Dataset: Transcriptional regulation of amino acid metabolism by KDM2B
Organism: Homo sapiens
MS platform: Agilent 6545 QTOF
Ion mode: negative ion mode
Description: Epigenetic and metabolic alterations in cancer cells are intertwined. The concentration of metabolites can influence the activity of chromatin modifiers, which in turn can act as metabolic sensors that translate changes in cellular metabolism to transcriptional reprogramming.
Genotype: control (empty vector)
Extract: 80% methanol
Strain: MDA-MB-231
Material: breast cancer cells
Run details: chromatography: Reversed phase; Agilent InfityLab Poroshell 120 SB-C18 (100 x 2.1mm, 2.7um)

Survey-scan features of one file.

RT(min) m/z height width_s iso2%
3.51 405.1080 5.9e4 4 -
3.51 231.8788 5.7e4 7 -
3.51 625.1612 5.5e4 4 9
3.52 215.0666 5.3e4 3 -
3.53 235.9259 3.7e5 56 -
3.54 179.8407 6.1e4 39 -
3.55 113.9875 7.1e4 28 -
3.55 93.0063 7.1e4 8 -
3.55 219.0091 5.0e4 49 -
3.55 267.8556 4.8e4 38 -
3.56 223.8482 1.4e5 39 -
3.56 153.0309 3.4e5 6 -
3.57 147.9672 3.8e5 6 -
3.57 392.1136 4.8e4 4 -
3.58 265.1191 1.2e5 4 -
3.59 399.1993 7.1e4 4 -
3.60 230.5294 1.5e5 5 -
3.61 283.0682 9.1e4 3 -
3.62 330.1304 9.2e4 6 -
3.62 400.0799 5.7e4 5 -
3.63 279.0986 3.0e5 4 -
3.63 261.0546 1.0e5 5 -
3.63 306.0584 6.8e4 3 -
3.64 497.1020 1.2e5 5 8
3.64 554.1226 6.4e4 5 8
3.66 185.0560 2.4e5 4 -
3.66 258.1456 1.5e5 4 -
3.66 197.0557 1.3e5 4 -
3.67 287.0344 3.8e5 5 -
3.67 277.0866 2.2e5 4 -
3.67 164.0236 4.9e4 47 -
3.68 114.0546 1.3e5 4 -
3.68 190.0168 1.3e5 3 -
3.68 352.8757 1.1e5 5 101
3.69 417.1081 2.3e5 4 -
3.69 316.8986 1.1e5 4 56
3.69 174.0080 8.4e4 95 -
3.69 231.9309 6.7e4 37 -
3.69 177.8437 6.3e4 39 -
3.70 202.1076 8.0e4 5 -
3.73 229.8815 7.6e4 39 -
3.73 265.8584 5.0e4 40 -
3.74 165.0203 1.8e5 44 -
3.74 376.1178 1.1e5 4 -
3.74 358.1254 1.7e5 4 -
3.74 233.0962 7.6e4 3 -
3.77 595.1491 1.1e5 3 10
3.77 683.1650 9.1e4 4 15
3.77 369.1773 6.4e4 4 -
3.80 117.0542 2.8e5 5 -
3.80 310.0016 2.4e5 7 -
3.80 100.0073 1.2e5 172 -
3.80 309.1127 9.3e4 4 -
3.80 318.0092 6.3e4 6 -
3.80 224.0265 5.6e4 5 -
3.80 210.0763 2.3e5 4 -
3.80 351.1328 1.4e5 4 -
3.80 222.0298 1.3e5 6 -
3.80 189.0183 7.3e4 5 -
3.80 248.0325 7.1e4 4 -
3.80 216.0377 5.5e4 5 -
3.82 218.0303 4.7e5 5 -
3.82 219.0267 4.0e5 4 -
3.82 217.0343 2.4e5 5 -
3.82 429.0754 2.4e5 4 30
3.82 294.0294 2.3e5 6 -
3.82 329.1511 2.1e5 4 -
3.82 161.0252 2.0e5 107 -
3.82 147.0437 2.0e5 2 -
3.82 214.0711 1.9e5 4 -
3.82 723.9803 1.9e5 5 8
3.82 180.0656 1.6e5 4 -
3.82 262.0376 1.6e5 8 -
3.82 474.0733 1.4e5 5 -
3.82 190.0008 1.3e5 33 -
3.82 263.0339 1.1e5 7 22
3.82 203.0337 1.1e5 7 -
3.82 261.0416 1.1e5 8 -
3.82 593.1464 9.7e4 4 -
3.82 200.0476 8.0e4 4 -
3.82 413.1032 7.8e4 4 -
3.82 234.0255 7.4e4 5 -
3.82 202.0374 7.3e4 7 -
3.82 188.0212 6.7e4 5 -
3.82 419.0461 6.5e4 4 68
3.82 212.0921 6.5e4 4 -
3.82 235.0219 4.8e4 7 -
3.82 289.0586 1.6e5 180 -
3.82 144.0338 1.3e5 69 -
3.82 354.9994 1.0e5 7 -
3.82 146.0255 9.7e4 109 -
3.82 244.1297 9.1e4 5 -
3.82 271.0475 9.0e4 114 -
3.82 308.9943 8.4e4 7 -
3.82 209.0276 7.9e4 16 -
3.82 259.0482 7.3e4 50 -
3.82 299.9733 7.0e4 7 -
3.82 135.0093 6.7e4 104 -
3.82 241.0103 5.1e4 17 -
3.85 176.0241 2.5e5 69 -
3.86 328.1149 6.4e4 5 -
3.86 191.0360 5.1e4 5 -
3.87 324.9133 4.9e4 5 -
3.88 489.1307 3.4e5 4 4
3.90 235.0720 2.4e5 4 -
3.90 258.1456 5.7e4 4 -
3.91 180.8986 9.4e4 39 -
3.91 225.8968 7.5e4 38 -
3.93 265.0832 2.7e5 4 -
3.94 146.9372 1.8e5 36 -
3.94 116.9270 9.1e4 5 -
3.96 247.1116 1.4e5 4 -
3.97 567.9162 2.9e5 189 -
3.97 207.9304 1.9e5 39 -
3.97 221.8509 1.5e5 36 -
3.97 604.9067 1.5e5 40 -
3.97 198.9357 1.4e5 237 -
3.98 179.8407 6.9e4 36 -
3.98 267.8556 5.4e4 36 -
3.98 213.8883 5.1e4 34 -
3.98 265.8584 4.8e4 36 -
3.99 205.8390 1.3e5 37 -
3.99 231.8788 7.4e4 8 -
3.99 177.8437 6.4e4 36 -
3.99 215.8676 6.2e4 36 -
3.99 223.8482 1.4e5 36 -
3.99 219.0767 9.3e4 7 -
4.01 229.8815 9.0e4 36 -
4.02 576.9113 8.3e4 40 -
4.04 287.0881 1.4e5 4 -
4.04 264.0547 8.8e4 4 -
4.05 470.2249 6.3e4 4 -
4.05 587.2677 6.1e4 4 -
4.07 263.0705 1.4e5 5 -
4.07 187.1079 1.1e5 3 -
4.07 566.1232 5.2e4 4 -
4.08 280.1068 5.3e4 4 -
4.09 179.0340 3.4e5 9 -
4.09 293.1145 2.2e5 4 -
4.09 221.1208 7.5e4 180 -
4.09 231.1348 5.4e4 3 -
4.09 306.0760 1.0e5 5 -
4.09 454.0901 5.0e4 4 -
4.11 541.1608 1.6e5 5 5
4.11 236.0927 7.0e4 8 -
4.12 173.0447 3.5e5 6 -
4.12 279.1346 2.5e5 4 -
4.13 143.0701 2.1e5 5 -
4.13 259.1299 1.8e5 3 -
4.14 317.0993 1.3e5 4 -
4.14 305.0443 1.2e5 4 -
4.14 362.1019 1.1e5 8 25
4.14 263.0339 7.4e4 2 -
4.14 232.1547 6.5e4 4 -
4.15 144.1018 1.5e5 2 -
4.15 188.0919 1.4e5 4 -
4.15 266.1162 8.2e4 4 33
4.16 230.0123 1.1e5 4 -
4.16 378.0973 8.3e4 4 -
4.17 437.1673 2.0e5 4 -
4.17 392.1136 8.6e4 5 29
4.18 261.0546 1.1e5 3 -
4.18 116.0339 9.2e4 87 -
4.19 258.1456 2.9e5 4 -
4.19 309.1089 2.5e5 4 2
4.19 197.0557 8.3e4 4 -
4.19 271.0475 7.3e4 47 -
4.20 231.0440 3.6e5 4 -
4.20 185.0559 1.5e5 4 -
4.21 180.0324 1.4e5 4 -
4.21 334.0781 5.3e4 4 -
4.22 245.1139 4.0e5 4 -
4.22 447.2098 1.1e5 4 -
4.23 225.0875 2.3e5 4 -
4.23 144.0338 1.1e5 48 -
4.25 187.0601 7.7e4 11 -
4.25 489.1305 5.7e4 4 -
4.26 186.0762 9.1e4 4 -
4.26 312.0949 5.5e4 10 -
4.29 249.0630 1.1e5 3 -
4.29 237.1006 8.3e4 3 -
4.29 158.0810 7.7e4 4 -
4.31 116.9270 1.0e5 15 -
4.31 178.9994 7.8e4 44 -
4.31 566.1232 5.1e4 4 13
4.31 235.1082 4.4e5 4 -
4.31 236.0925 5.7e4 4 -
4.35 187.1079 4.4e5 4 -
4.35 481.1069 8.3e4 5 9
4.35 221.0927 1.2e5 2 -
4.35 419.1600 6.0e4 4 -
4.36 352.0645 1.1e5 4 12
4.36 231.8788 6.0e4 18 -
4.38 236.0591 1.6e5 4 -
4.39 219.0266 1.1e5 20 -
4.39 259.0481 7.4e4 15 -
4.39 267.1120 4.9e4 4 -
4.40 511.1179 1.2e5 4 8
4.40 202.0715 7.5e4 4 -
4.41 432.1073 3.8e5 4 5
4.41 140.9926 7.3e4 38 -
4.41 318.1093 5.5e4 4 -
4.42 196.0343 6.4e4 151 -
4.44 117.0542 1.1e5 2 -
4.45 248.0243 5.5e4 34 -
4.46 261.0546 1.5e5 4 -
4.46 263.0340 9.5e4 18 -
4.46 164.0237 6.2e4 120 -
4.46 306.0453 4.9e4 20 -
4.47 491.1818 7.2e4 10 -
4.49 447.2098 9.6e4 4 -
4.50 382.9391 2.9e5 5 -
4.50 478.2397 1.4e5 4 -
4.50 147.0095 1.3e5 4 -
4.50 419.1602 1.1e5 4 -
4.50 440.0801 6.6e4 4 -
4.50 408.9349 5.2e4 5 -
4.52 445.1993 4.2e5 3 -
4.52 276.0614 3.3e5 5 29
4.52 342.9683 3.2e5 4 66
4.52 302.1051 2.7e5 4 17
4.52 264.1086 2.5e5 4 -
4.52 201.8013 1.8e5 50 -
4.52 404.9414 1.7e5 6 94
4.52 471.1955 1.4e5 3 -
4.52 318.0284 1.4e5 5 -
4.52 444.2026 1.1e5 3 -
4.52 288.1068 1.0e5 4 -
4.52 294.1194 1.0e5 4 -
4.52 280.0758 9.7e4 5 -
4.52 320.1158 9.7e4 4 -
4.52 193.8145 9.6e4 45 -
4.52 306.9913 8.2e4 5 -
4.52 331.1168 7.3e4 6 -
4.52 308.0985 7.2e4 5 -
4.52 226.0882 7.2e4 4 -
4.52 301.1091 7.2e4 5 -
4.52 463.2106 6.9e4 3 -
4.52 314.1356 6.7e4 4 -
4.52 376.9497 6.2e4 5 -
4.52 358.0921 6.2e4 5 -
4.52 490.1245 6.0e4 3 -
4.52 495.1737 5.8e4 3 -
4.52 521.1667 5.1e4 4 -
4.53 344.1462 2.0e5 4 -
4.53 88.0389 1.9e5 4 -
4.53 243.1026 1.7e5 4 -
4.53 348.0609 1.6e5 5 -
4.53 317.0206 1.1e5 5 -
4.53 209.0031 6.7e4 7 -
4.53 231.0867 6.6e4 7 -
4.53 470.1992 5.4e4 4 -
4.53 322.0944 5.3e4 4 -
4.54 464.2247 1.6e5 3 -
4.54 290.1048 6.1e4 5 -
4.55 227.1030 1.0e5 4 -
4.56 383.0587 7.1e4 4 -
4.56 372.1408 6.3e4 6 -
4.59 133.0301 1.2e5 210 -
4.59 116.9270 1.1e5 6 -
4.60 279.0845 9.7e4 4 -
4.61 380.1823 1.9e5 4 -
4.62 205.8389 9.4e4 23 -
4.63 223.8482 1.3e5 23 -
4.63 221.1208 8.5e4 35 -
4.64 160.8407 1.4e5 66 -
4.65 161.0445 2.0e5 5 -
4.65 491.1816 1.7e5 4 -
4.65 193.0155 1.1e5 118 -
4.66 117.0179 1.0e5 13 -
4.66 229.1553 8.1e4 4 -
4.67 185.0560 2.2e5 6 -
4.67 357.0895 1.7e5 4 -
4.68 197.0557 1.3e5 6 -
4.68 88.0026 5.6e4 399 -
4.68 233.0962 1.9e5 4 -
4.68 267.0208 9.4e4 6 -
4.69 179.8407 6.2e4 23 -
4.70 116.9270 9.3e4 3 -
4.70 146.0256 5.6e4 22 -
4.71 481.1069 9.5e4 4 7
4.72 194.0347 3.0e5 212 -
4.72 221.8509 1.3e5 22 -
4.73 229.8815 7.9e4 23 -
4.73 177.8437 6.7e4 23 -
4.74 231.8788 5.7e4 21 -
4.75 117.0179 1.0e5 9 -
4.76 206.0486 5.7e4 4 -
4.77 176.0375 4.3e5 5 -
4.77 161.0253 9.5e4 31 -
4.77 305.0488 5.6e4 15 -
4.77 146.9372 1.5e5 25 -
4.77 432.1076 8.8e4 4 -
4.80 431.0879 5.5e4 4 -
4.81 204.0870 3.8e5 3 -
4.81 822.3996 6.9e4 4 10
4.81 455.1458 5.0e4 5 -
4.83 176.0243 1.5e5 38 -
4.83 454.6437 8.7e4 5 -
4.84 258.1456 1.4e5 4 -
4.84 385.2563 7.7e4 4 -
4.85 170.8320 5.2e4 51 -
4.85 305.0815 1.5e5 4 -
4.86 278.1143 4.3e5 4 -
4.87 162.8379 1.5e5 26 -
4.87 236.0926 1.3e5 5 -
4.87 232.0642 5.0e4 5 -
4.89 231.0870 6.6e4 8 -
4.90 382.1003 1.3e5 4 -
4.90 502.2520 9.6e4 4 -
4.90 259.0480 8.6e4 38 -
4.90 241.0101 7.1e4 53 -
4.92 249.0202 7.1e4 24 -
4.93 390.1346 1.0e5 4 -
4.96 143.0701 1.8e5 5 -
4.96 306.0453 8.8e4 25 -
4.96 185.0420 6.9e4 5 -
4.96 434.2148 6.6e4 5 -
4.96 274.0766 5.6e4 5 -
4.98 292.1305 3.5e5 4 -
4.98 231.0656 3.2e5 4 -
4.98 230.0693 2.3e5 4 -
4.98 187.0601 1.7e5 5 -
4.98 93.0063 1.0e5 359 -
4.98 229.0720 7.2e4 5 -
4.98 235.0222 6.2e4 15 -
4.98 321.1455 6.1e4 3 -
4.98 275.0723 5.2e4 4 -
4.99 116.0491 1.9e5 3 -
4.99 365.1353 1.6e5 5 -
4.99 349.0128 1.5e5 5 13
4.99 333.0402 1.3e5 5 -
4.99 443.1495 7.2e4 3 -
4.99 190.0180 6.8e4 4 -
4.99 220.0292 6.8e4 29 -
4.99 394.0098 5.5e4 5 -
4.99 142.0650 5.0e4 3 -
5.00 261.0416 3.9e5 7 -
5.00 146.0447 2.9e5 3 -
5.00 429.1534 2.6e5 3 -
5.00 301.0596 2.5e5 3 -
5.00 221.0925 1.5e5 3 -
5.00 279.0206 1.4e5 4 -
5.00 519.1662 8.5e4 6 -
5.00 202.0374 8.0e4 74 -
5.00 225.0608 7.3e4 6 -
5.00 179.0168 6.6e4 61 -
5.00 189.0178 6.1e4 28 -
5.00 188.0214 5.6e4 26 -
5.00 287.0443 5.6e4 5 -
5.00 447.1339 5.3e4 3 -
5.00 316.1509 5.2e4 4 -
5.00 354.5352 5.1e4 4 -
5.00 228.0636 5.1e4 3 -
5.00 611.2617 4.8e4 3 -
5.00 491.1247 4.8e4 3 -
5.05 337.1045 5.8e4 4 -
5.07 293.1505 1.3e5 4 -
5.07 268.0825 7.0e4 4 -
5.08 401.1675 1.0e5 4 -
5.11 229.1553 1.3e5 4 -
5.11 221.8509 1.1e5 34 -
5.11 231.8788 5.3e4 27 -
5.12 201.8013 7.6e4 32 -
5.13 145.0301 2.7e5 55 -
5.17 345.1778 1.1e5 3 -
5.17 271.0475 5.1e4 40 -
5.19 249.0377 1.4e5 3 -
5.19 135.0440 1.1e5 3 -
5.19 343.8888 5.0e4 4 35
5.20 390.1345 8.8e4 4 -
5.20 305.9158 7.3e4 4 64
5.20 295.0610 7.3e4 4 -
5.20 341.8923 6.0e4 4 -
5.20 294.0644 5.4e4 3 -
5.22 171.0111 1.2e5 5 -
5.25 504.2129 5.1e4 4 -
5.26 221.1209 8.5e4 30 -
5.26 161.0445 6.8e4 3 -
5.27 158.0810 8.5e4 5 -
5.27 319.0969 5.4e4 3 -
5.28 127.0388 5.4e4 6 -
5.29 227.1029 2.2e5 4 -
5.30 99.0436 1.2e5 2 -
5.31 346.1622 5.1e4 4 -
5.32 197.0479 6.8e4 4 -
5.35 279.0988 4.0e5 4 -
5.35 231.0870 1.1e5 67 -
5.36 302.1360 7.5e4 4 -
5.36 148.0425 4.7e4 2 -
5.36 422.1941 1.3e5 4 -
5.36 350.8957 1.1e5 4 89
5.36 258.0414 8.3e4 3 -
5.36 226.0306 7.1e4 4 -
5.36 542.2628 4.9e4 4 -
5.37 142.0497 7.4e4 6 -
5.38 220.0643 1.5e5 4 -
5.38 188.0376 9.3e4 4 -
5.38 215.0090 5.4e4 122 -
5.38 99.0073 8.5e4 164 -
